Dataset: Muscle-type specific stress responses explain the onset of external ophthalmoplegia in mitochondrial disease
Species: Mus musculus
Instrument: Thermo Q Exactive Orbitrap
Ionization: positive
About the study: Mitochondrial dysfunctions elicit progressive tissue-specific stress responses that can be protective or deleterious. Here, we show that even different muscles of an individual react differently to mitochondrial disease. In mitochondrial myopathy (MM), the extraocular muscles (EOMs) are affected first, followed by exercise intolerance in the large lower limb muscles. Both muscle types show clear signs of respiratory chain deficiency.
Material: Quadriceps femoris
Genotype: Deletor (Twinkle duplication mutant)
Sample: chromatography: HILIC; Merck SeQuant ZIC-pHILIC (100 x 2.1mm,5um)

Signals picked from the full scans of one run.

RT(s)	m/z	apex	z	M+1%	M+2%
607	87.055	1.1e6	-	-	-
608	388.160	1.9e6	-	-	-
608	91.687	5.6e5	-	-	-
609	172.031	9.2e5	-	-	-
610	115.050	1.1e6	-	-	-
611	134.077	2.8e6	-	-	-
611	57.045	2.7e6	-	-	-
611	420.062	2.6e6	-	-	-
611	426.117	2.4e6	-	-	-
611	551.131	2.2e6	-	-	-
612	295.048	2.1e6	-	-	-
612	132.100	1.9e6	-	-	-
612	522.120	1.7e6	-	-	-
612	135.084	1.5e6	-	-	-
612	564.175	1.2e6	-	-	-
614	132.101	1.7e6	-	-	-
614	230.096	1.4e6	-	-	-
614	272.091	1.4e6	-	-	-
614	293.145	1.1e6	-	-	-
615	439.161	3.0e6	-	-	-
616	101.071	2.8e6	-	-	-
616	179.048	2.1e6	-	-	-
616	88.112	2.0e6	-	-	-
616	171.077	1.6e6	-	-	-
616	129.066	1.5e6	-	-	-
616	233.059	1.4e6	-	-	-
616	187.030	1.4e6	-	-	-
616	229.022	1.3e6	-	-	-
617	222.988	2.1e6	-	-	-
617	148.073	2.0e6	-	-	-
617	454.160	1.2e6	-	-	-
617	390.036	6.8e5	-	-	-
618	147.082	1.9e6	-	-	-
618	615.175	1.5e6	-	-	-
618	132.096	8.8e5	-	-	-
618	208.973	6.7e5	-	-	-
619	384.003	1.8e6	-	-	-
619	147.072	1.5e6	-	-	-
619	171.017	1.3e6	-	-	-
619	295.080	6.0e5	-	-	-
619	326.108	5.3e5	-	-	-
619	131.047	4.7e5	-	-	-
621	176.875	1.1e6	-	-	-
621	121.069	9.3e5	-	-	-
621	343.165	8.8e5	-	-	-
621	258.110	8.6e5	-	-	-
621	58.065	3.6e5	-	-	-
621	79.990	3.5e5	-	-	-
621	202.180	3.2e5	-	-	-
621	259.092	2.8e5	-	-	-
622	94.930	1.9e6	-	-	-
622	203.223	1.1e6	-	-	-
622	72.056	1.0e6	-	-	-
622	120.066	8.2e5	-	-	-
622	377.098	5.3e5	-	-	-
622	270.064	3.0e5	-	-	-
623	190.119	2.2e6	-	-	-
623	250.051	1.9e6	-	-	-
623	82.052	1.3e6	-	-	-
623	169.061	1.2e6	-	-	-
623	190.071	5.6e5	-	-	-
623	222.113	5.5e5	-	-	-
623	119.090	2.9e5	-	-	-
624	110.071	2.0e6	-	-	-
624	288.075	7.4e5	-	-	-
624	81.045	6.1e5	-	-	-
624	233.077	3.7e5	-	-	-
624	360.150	3.5e5	-	-	-
624	70.065	2.8e5	-	-	-
625	303.026	1.7e6	-	-	-
625	534.198	1.4e6	-	-	-
625	222.030	1.1e6	-	-	-
625	358.183	9.5e5	-	-	-
625	223.972	6.6e5	-	-	-
626	227.209	1.4e6	-	-	-
626	146.118	4.4e5	-	-	-
628	309.060	1.5e6	-	-	-
628	88.076	1.1e6	-	-	-
628	58.065	6.1e5	-	-	-
628	138.066	5.7e5	-	-	-
628	149.058	5.1e5	-	-	-
628	72.044	3.5e5	-	-	-
628	185.070	3.2e5	-	-	-
629	410.180	2.6e6	-	-	-
629	438.202	2.2e6	1	23	-
629	95.060	1.2e6	-	-	-
629	266.067	4.6e5	-	-	-
629	93.045	3.3e5	-	-	-
630	180.077	2.4e6	-	-	-
630	497.211	1.8e6	-	-	-
630	56.778	1.5e6	-	-	-
630	152.082	1.1e6	-	-	-
630	192.077	8.9e5	-	-	-
630	319.120	6.9e5	-	-	-
630	182.093	5.9e5	-	-	-
630	226.840	5.7e5	-	-	-
630	94.052	4.8e5	-	-	-
630	157.074	4.7e5	-	-	-
631	122.071	1.6e6	-	-	-
631	679.327	1.3e6	1	28	-
631	442.170	8.1e5	-	-	-
631	227.387	5.6e5	-	-	-
631	578.235	4.2e5	-	-	-
631	182.116	3.5e5	-	-	-
632	82.052	2.3e6	-	-	-
632	61.040	1.5e6	-	-	-
632	81.045	1.0e6	-	-	-
632	114.562	7.7e5	-	-	-
632	146.071	6.8e5	-	-	-
632	230.122	6.4e5	-	-	-
632	226.749	6.3e5	-	-	-
632	139.050	5.5e5	-	-	-
632	165.085	5.1e5	-	-	-
632	211.085	5.1e5	-	-	-
632	112.087	2.8e5	-	-	-
633	87.044	2.1e6	-	-	-
633	227.132	1.8e6	-	-	-
633	86.060	1.6e6	-	-	-
633	249.096	1.6e6	-	-	-
633	72.044	1.3e6	-	-	-
633	362.086	1.1e6	-	-	-
633	272.101	5.5e5	-	-	-
633	227.479	5.4e5	-	-	-
633	166.098	5.4e5	-	-	-
633	111.075	5.2e5	-	-	-
635	288.075	3.7e5	-	-	-
635	148.080	3.5e5	-	-	-
636	125.071	4.3e5	-	-	-
637	76.039	1.6e6	-	-	-
637	132.082	1.1e6	-	-	-
637	132.073	9.8e5	-	-	-
637	251.185	5.1e5	-	-	-
638	162.076	2.5e6	-	-	-
638	242.077	1.5e6	1	17	-
638	144.066	5.9e5	-	-	-
638	249.108	5.6e5	-	-	-
638	384.115	4.5e5	-	-	-
638	327.166	4.4e5	-	-	-
638	302.135	3.0e5	-	-	-
639	176.055	2.8e6	1	9	-
639	60.045	2.5e6	-	-	-
639	158.045	6.2e5	-	-	-
639	247.048	4.9e5	-	-	-
639	562.095	4.2e5	-	-	-
639	183.087	3.7e5	-	-	-
639	231.065	2.8e5	-	-	-
639	248.032	2.6e5	-	-	-
639	190.071	2.5e5	-	-	-
639	329.005	2.3e5	-	-	-
640	285.119	1.7e6	1	13	-
640	272.171	5.7e5	-	-	-
640	222.112	5.0e5	-	-	-
640	124.087	4.2e5	-	-	-
640	213.135	2.2e5	-	-	-
640	287.135	2.0e5	-	-	-
640	310.096	1.9e5	-	-	-
640	140.143	1.6e5	-	-	-
641	211.119	1.0e6	1	16	-
641	273.119	1.0e6	-	-	-
641	161.128	5.4e5	-	-	-
641	345.140	3.1e5	-	-	-
641	386.899	2.8e5	-	-	-
641	343.165	2.1e5	-	-	-
641	158.081	2.1e5	-	-	-
641	140.082	2.0e5	-	-	-
641	90.091	1.8e5	-	-	-
643	88.039	2.3e6	-	-	-
643	276.167	1.3e6	1	12	-
643	250.051	9.9e5	-	-	-
643	248.161	6.5e5	-	-	-
643	348.070	4.6e5	-	-	-
643	150.076	3.7e5	-	-	-
643	239.081	3.3e5	-	-	-
643	201.054	2.5e5	-	-	-
643	113.107	2.3e5	-	-	-
643	257.124	2.2e5	-	-	-
643	423.127	2.0e5	-	-	-
643	260.135	1.8e5	-	-	-
643	130.086	1.6e5	-	-	-
644	245.061	1.2e6	2	21	-
644	218.150	1.2e6	-	-	-
644	448.166	9.3e5	1	22	-
644	242.133	7.4e5	-	-	-
644	527.070	3.3e5	-	-	-
644	429.201	2.9e5	-	-	-
644	180.062	2.3e5	-	-	-
644	335.064	2.0e5	-	-	-
644	128.018	2.0e5	-	-	-
644	256.069	1.8e5	-	-	-
644	336.140	1.7e5	-	-	-
645	246.156	1.9e6	-	-	-
645	214.059	1.6e6	-	-	-
645	116.034	8.6e5	-	-	-
645	378.071	7.7e5	-	-	-
645	117.066	6.9e5	-	-	-
645	164.092	6.6e5	-	-	-
645	112.051	4.4e5	-	-	-
645	77.036	2.3e5	-	-	-
646	70.065	1.5e6	-	-	-
646	476.161	1.4e6	1	19	-
